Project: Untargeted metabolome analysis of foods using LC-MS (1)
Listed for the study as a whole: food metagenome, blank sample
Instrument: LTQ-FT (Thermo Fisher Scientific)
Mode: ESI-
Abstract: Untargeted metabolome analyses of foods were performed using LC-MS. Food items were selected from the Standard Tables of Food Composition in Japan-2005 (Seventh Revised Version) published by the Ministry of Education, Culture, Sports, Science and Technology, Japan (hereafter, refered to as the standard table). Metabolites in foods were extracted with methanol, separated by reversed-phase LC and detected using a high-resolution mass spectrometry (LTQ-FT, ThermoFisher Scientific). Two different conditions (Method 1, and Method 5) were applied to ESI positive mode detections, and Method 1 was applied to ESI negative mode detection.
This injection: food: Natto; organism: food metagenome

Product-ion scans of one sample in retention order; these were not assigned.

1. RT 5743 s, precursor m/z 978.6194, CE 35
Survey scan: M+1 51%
strong (>30%): 960.6067
medium (5-30%): 636.5034 942.5799
weak (<5%): 339.2742 424.3962 452.4894

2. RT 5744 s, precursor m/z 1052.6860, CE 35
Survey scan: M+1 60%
strong (>30%): 1034.5940
medium (5-30%): 710.5309 1016.6141
weak (<5%): 339.3236 452.3787 808.6875 818.6036 836.5060 854.5680 877.6405

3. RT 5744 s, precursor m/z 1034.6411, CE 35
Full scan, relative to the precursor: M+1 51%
strong (>30%): 794.5325 795.5317 812.5278 1016.6133 1017.6433
medium (5-30%): 452.4577 776.5358 813.5190
weak (<5%): 339.2832 453.4789 470.4713 665.4662 683.6141 692.5017 693.4971 710.6109 777.6095 790.5571 791.5104 836.4563 998.5337 999.5878

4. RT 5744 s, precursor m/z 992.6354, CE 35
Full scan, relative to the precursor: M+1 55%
strong (>30%): 974.6071
medium (5-30%): 452.4984 650.5436 956.6594
weak (<5%): 339.2516 665.5875 748.4487 776.6938 794.5627 817.6700

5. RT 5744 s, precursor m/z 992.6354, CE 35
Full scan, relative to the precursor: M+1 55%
strong (>30%): 974.6465 975.5724
medium (5-30%): 339.3611 650.5762 651.6419 956.6245 957.7277
weak (<5%): 452.4183 665.5504 776.5676 794.5084 817.5864

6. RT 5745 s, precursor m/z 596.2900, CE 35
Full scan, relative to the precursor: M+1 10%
strong (>30%): 241.0659 279.2755 315.0858 415.2751
medium (5-30%): 280.2546 416.3053
weak (<5%): 223.0467 316.2118 333.1724

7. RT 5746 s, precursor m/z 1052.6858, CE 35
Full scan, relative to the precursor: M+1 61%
strong (>30%): 1034.6136
medium (5-30%): 710.5556 1016.6794
weak (<5%): 339.2376 452.4512 808.5067 818.4912 836.5797 877.6383

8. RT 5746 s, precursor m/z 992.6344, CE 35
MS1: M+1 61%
strong (>30%): 974.5891
medium (5-30%): 339.2650 452.3752 650.5357 956.7231
weak (<5%): 665.5373 776.5791 794.5117

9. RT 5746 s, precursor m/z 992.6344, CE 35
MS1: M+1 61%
strong (>30%): 974.6083 975.6052
medium (5-30%): 339.3287 452.3873 650.5510 651.5498 956.6233 957.6782
weak (<5%): 776.5360 794.5786 817.6343

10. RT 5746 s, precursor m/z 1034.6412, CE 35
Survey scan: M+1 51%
strong (>30%): 1018.5962
medium (5-30%): 339.2168 452.4075 453.4395 694.6300 710.5204 711.5430 794.4958 795.4863 796.5884 813.5027 814.4480 819.4806 837.5881 999.7347 1000.6788 1017.5945
weak (<5%): 321.2414 340.3316 470.2714 512.4142 692.6908 712.5524 776.4527 777.5718 778.4691 812.6139 820.6199 836.5813 992.9865

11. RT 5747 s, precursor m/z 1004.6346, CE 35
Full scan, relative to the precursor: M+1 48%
strong (>30%): 986.6025
medium (5-30%): 662.5090 968.6168
weak (<5%): 339.3464 452.3616 776.5641 794.4752 829.6176

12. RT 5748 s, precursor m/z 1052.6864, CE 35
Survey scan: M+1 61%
strong (>30%): 1034.6191
medium (5-30%): 710.5636 1016.6150
weak (<5%): 339.2810 452.3143 808.5105 818.5424 836.4941 854.5106 921.5194

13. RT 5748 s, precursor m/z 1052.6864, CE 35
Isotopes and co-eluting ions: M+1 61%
strong (>30%): 1034.6752 1035.6559
medium (5-30%): 452.3813 710.5841 711.5150 1016.6361 1017.6877
weak (<5%): 339.3018 665.6158 808.5994 809.5812 818.5192 836.5312 837.6279 854.5785 877.6680 921.5944

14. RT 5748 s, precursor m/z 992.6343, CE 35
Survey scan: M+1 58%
strong (>30%): 974.6506 975.5891
medium (5-30%): 339.3495 650.5228 651.5200 956.6082 957.7078
weak (<5%): 452.2932 665.3623 748.5122 776.5714 794.4562 817.5887

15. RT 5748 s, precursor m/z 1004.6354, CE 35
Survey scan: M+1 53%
strong (>30%): 986.5608
medium (5-30%): 662.5410 968.5654
weak (<5%): 339.4018 452.4337 665.5450 776.4127 794.5238 829.5864

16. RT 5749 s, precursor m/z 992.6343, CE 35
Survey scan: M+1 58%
strong (>30%): 975.6033 976.6068
medium (5-30%): 650.5640 651.5397 957.6117 958.6028
weak (<5%): 339.3445 340.3441 452.3854 453.4960 652.6639 777.5912

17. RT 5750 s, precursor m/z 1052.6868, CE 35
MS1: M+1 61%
strong (>30%): 1034.6726 1035.6493
medium (5-30%): 710.5767 808.5168 836.5264 1016.7217 1017.6613
weak (<5%): 339.2796 452.3626 711.5765 818.5540 837.5299 854.5354 877.7245

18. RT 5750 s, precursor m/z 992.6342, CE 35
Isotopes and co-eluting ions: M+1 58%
strong (>30%): 975.5858 976.6309
medium (5-30%): 650.5684 651.5137 957.6426 958.6885
weak (<5%): 339.2114 452.3993 453.4207 652.5096 749.5082 795.5743 818.4835

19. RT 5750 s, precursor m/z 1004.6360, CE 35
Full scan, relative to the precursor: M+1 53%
strong (>30%): 986.6074
medium (5-30%): 452.4282 662.4702 968.5874
weak (<5%): 321.3102 339.3127 665.5281 776.3495 794.6321 829.6134

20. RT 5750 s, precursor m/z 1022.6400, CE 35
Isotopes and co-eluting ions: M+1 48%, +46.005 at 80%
strong (>30%): 1004.6382
medium (5-30%): 339.3170 452.4676 680.5006 776.4702 818.5564 836.5272 986.6910 1003.8561
weak (<5%): 321.3190 512.4072 679.7330 777.5137 778.5208 794.6290 795.5447 796.6090 813.6632 854.5804 968.6370 978.4777

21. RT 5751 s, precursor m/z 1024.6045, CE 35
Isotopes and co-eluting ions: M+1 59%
strong (>30%): 1007.5552 1008.5667
medium (5-30%): 665.6224 683.4668 684.5862 989.7111 990.5735
weak (<5%): 664.5497 666.6375 682.6213 685.4425 796.5641 894.9399

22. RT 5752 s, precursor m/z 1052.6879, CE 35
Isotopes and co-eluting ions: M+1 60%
strong (>30%): 1034.6638 1035.6718
medium (5-30%): 452.3437 710.5483 711.6100 808.5421 1016.6721 1017.7485
weak (<5%): 339.2636 453.3842 665.4186 809.6089 818.5114 819.6101 836.5338 837.5830 854.5310 877.6105

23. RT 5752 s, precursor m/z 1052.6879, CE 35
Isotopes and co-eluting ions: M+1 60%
strong (>30%): 1035.6481 1036.7039
medium (5-30%): 711.6292 1017.6537
weak (<5%): 339.3006 452.4026 710.6180 809.6149 819.6191 837.5503 1018.7507

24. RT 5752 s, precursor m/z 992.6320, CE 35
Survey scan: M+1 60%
strong (>30%): 975.6038 976.6012
medium (5-30%): 650.5492 651.5523 957.6287
weak (<5%): 339.3694 340.4037 452.4138 652.6317 795.5713 958.6578

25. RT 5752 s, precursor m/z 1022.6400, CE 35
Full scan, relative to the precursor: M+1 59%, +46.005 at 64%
strong (>30%): 1004.7228
medium (5-30%): 339.2729 452.3257 680.5201 818.5659 836.6427 986.6744 1004.0361
weak (<5%): 323.2221 776.4980 778.4451 794.4663 795.5319 796.5306 813.6016 814.5261 978.8055

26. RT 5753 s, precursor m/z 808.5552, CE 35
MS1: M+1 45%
strong (>30%): 279.2749
medium (5-30%): 546.4229

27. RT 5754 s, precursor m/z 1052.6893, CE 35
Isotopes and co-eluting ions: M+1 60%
strong (>30%): 1035.7144 1036.6588
medium (5-30%): 711.6348 1017.6427
weak (<5%): 339.3036 452.4020 453.4072 710.6082 809.5393 819.6101 837.5487 878.6206 1018.6453

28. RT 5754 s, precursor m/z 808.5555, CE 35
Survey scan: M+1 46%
strong (>30%): 279.3083
medium (5-30%): 546.4733
weak (<5%): 528.3249

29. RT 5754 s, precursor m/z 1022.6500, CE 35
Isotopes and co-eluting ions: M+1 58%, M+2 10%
strong (>30%): 1004.5632
medium (5-30%): 339.1643 452.4171 680.5808 776.4926 818.4304 836.5151 986.7620
weak (<5%): 665.6761 794.4043 795.3356 796.4147 813.3470 968.8103 978.5193

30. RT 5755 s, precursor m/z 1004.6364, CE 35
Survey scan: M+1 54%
strong (>30%): 986.6013 987.6040
medium (5-30%): 662.5482 663.6394 794.4783 968.5737 969.6852
weak (<5%): 323.2383 339.3370 340.4059 452.4366 453.4790 665.4766 760.6570 776.5198 830.4958

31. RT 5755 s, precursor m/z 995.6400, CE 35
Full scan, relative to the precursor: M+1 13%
strong (>30%): 976.6324
medium (5-30%): 651.5402 652.5742 958.6223 977.6550
weak (<5%): 339.2891 453.4520 650.5758 959.6968

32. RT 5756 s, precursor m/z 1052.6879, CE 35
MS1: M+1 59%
strong (>30%): 1035.6261 1036.6622
medium (5-30%): 711.6216 1017.6365 1018.7451
weak (<5%): 339.2393 340.3013 452.4222 453.4594 710.5358 712.6687 809.5168 810.5073 819.5167 837.4893 838.6122

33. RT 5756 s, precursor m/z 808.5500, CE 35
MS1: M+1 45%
strong (>30%): 279.3068
medium (5-30%): 546.4049
weak (<5%): 528.4576

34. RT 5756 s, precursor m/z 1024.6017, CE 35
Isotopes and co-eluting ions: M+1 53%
strong (>30%): 1005.7180 1006.5831
medium (5-30%): 664.5913 682.5724 988.6260
weak (<5%): 339.2931 452.3361 453.4510 470.2891 681.8545 683.4379 812.3411 987.6487

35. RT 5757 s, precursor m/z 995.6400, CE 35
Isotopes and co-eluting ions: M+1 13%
strong (>30%): 976.5963
medium (5-30%): 651.5541 652.5521 958.6166 977.6045
weak (<5%): 339.3050 340.2988 453.3908 650.5897 819.5375 959.7026

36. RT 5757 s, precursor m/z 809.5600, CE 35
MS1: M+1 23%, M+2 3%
strong (>30%): 279.2764
medium (5-30%): 280.3443 546.4043
weak (<5%): 528.4444 547.3447

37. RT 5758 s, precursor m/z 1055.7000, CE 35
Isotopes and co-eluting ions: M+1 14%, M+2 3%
strong (>30%): 1036.6633 1037.6448
medium (5-30%): 712.5747 1018.6368
weak (<5%): 453.4276 711.5670 810.6040 838.5109 856.6458 879.7249 1019.6958

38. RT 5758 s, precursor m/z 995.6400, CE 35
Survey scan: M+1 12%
strong (>30%): 976.6396
medium (5-30%): 651.5561 652.5552 958.6060 977.6246
weak (<5%): 339.2542 340.2858 452.3950 650.5613 796.5631 819.6061 959.6228

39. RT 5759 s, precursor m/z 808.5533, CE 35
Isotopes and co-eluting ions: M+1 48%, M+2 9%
strong (>30%): 279.2673
medium (5-30%): 546.3935
weak (<5%): 528.3907 547.5616

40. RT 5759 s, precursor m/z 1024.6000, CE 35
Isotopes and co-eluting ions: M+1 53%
strong (>30%): 1005.6890 1006.5698
medium (5-30%): 664.5634 682.5363 988.5957
weak (<5%): 339.2695 452.5029 681.6010 794.4696 812.4480 837.5016 987.5259
